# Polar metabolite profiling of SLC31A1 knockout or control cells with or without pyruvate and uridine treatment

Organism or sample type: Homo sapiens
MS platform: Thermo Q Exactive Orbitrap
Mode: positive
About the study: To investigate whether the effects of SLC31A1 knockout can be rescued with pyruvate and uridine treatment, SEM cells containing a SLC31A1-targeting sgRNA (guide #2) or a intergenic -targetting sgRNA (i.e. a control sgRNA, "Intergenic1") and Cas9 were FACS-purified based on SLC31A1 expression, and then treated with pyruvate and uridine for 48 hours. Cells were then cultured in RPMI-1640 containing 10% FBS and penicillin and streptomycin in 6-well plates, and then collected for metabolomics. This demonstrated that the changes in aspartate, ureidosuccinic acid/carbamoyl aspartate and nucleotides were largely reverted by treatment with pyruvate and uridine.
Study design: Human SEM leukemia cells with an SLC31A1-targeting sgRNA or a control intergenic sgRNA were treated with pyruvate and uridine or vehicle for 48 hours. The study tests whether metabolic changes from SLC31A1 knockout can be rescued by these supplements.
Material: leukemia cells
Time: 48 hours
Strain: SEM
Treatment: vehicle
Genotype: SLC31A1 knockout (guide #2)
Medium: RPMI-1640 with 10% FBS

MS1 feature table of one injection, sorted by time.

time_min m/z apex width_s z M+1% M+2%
0.92 182.190 1.1e5 61 - - -
1.46 766.556 2.4e5 6 - - -
1.46 884.537 1.3e5 8 - - -
1.46 385.272 1.1e5 9 - - -
1.49 577.516 1.6e5 14 1 52 -
1.49 909.541 1.6e5 5 1 53 -
1.49 339.288 9.9e4 8 - - -
1.49 817.574 4.9e4 6 - - -
1.51 814.554 3.3e5 9 1 46 -
1.51 886.395 2.1e5 7 1 72 -
1.51 885.541 1.8e5 13 1 71 -
1.51 943.412 1.8e5 12 1 54 -
1.51 876.551 1.7e5 10 1 45 -
1.51 930.603 1.5e5 9 1 46 -
1.51 605.549 1.5e5 27 - - -
1.51 932.618 1.4e5 9 1 63 -
1.51 100.509 1.3e5 9 - - -
1.51 603.534 1.2e5 13 - - -
1.51 959.390 1.2e5 8 1 57 -
1.51 87.839 9.3e4 7 - - -
1.51 928.587 8.5e4 6 - - -
1.51 865.571 5.7e4 6 - - -
1.51 860.534 5.3e4 6 - - -
1.51 835.529 4.8e4 6 - - -
1.54 654.328 4.1e5 12 1 37 -
1.54 674.280 3.9e5 9 1 24 -
1.54 869.365 3.1e5 9 1 46 -
1.54 880.582 2.9e5 10 1 61 -
1.54 722.506 2.3e5 9 - - -
1.54 625.515 2.1e5 10 - - -
1.54 691.307 2.0e5 12 - - -
1.54 721.502 2.0e5 10 - - -
1.54 676.295 1.4e5 9 - - -
1.54 774.534 1.3e5 12 1 64 -
1.54 628.190 1.3e5 12 - - -
1.54 81.504 1.2e5 19 - - -
1.54 637.301 1.1e5 10 - - -
1.54 658.289 1.0e5 6 - - -
1.56 778.566 4.0e5 37 1 59 -
1.56 776.547 3.8e5 10 1 50 -
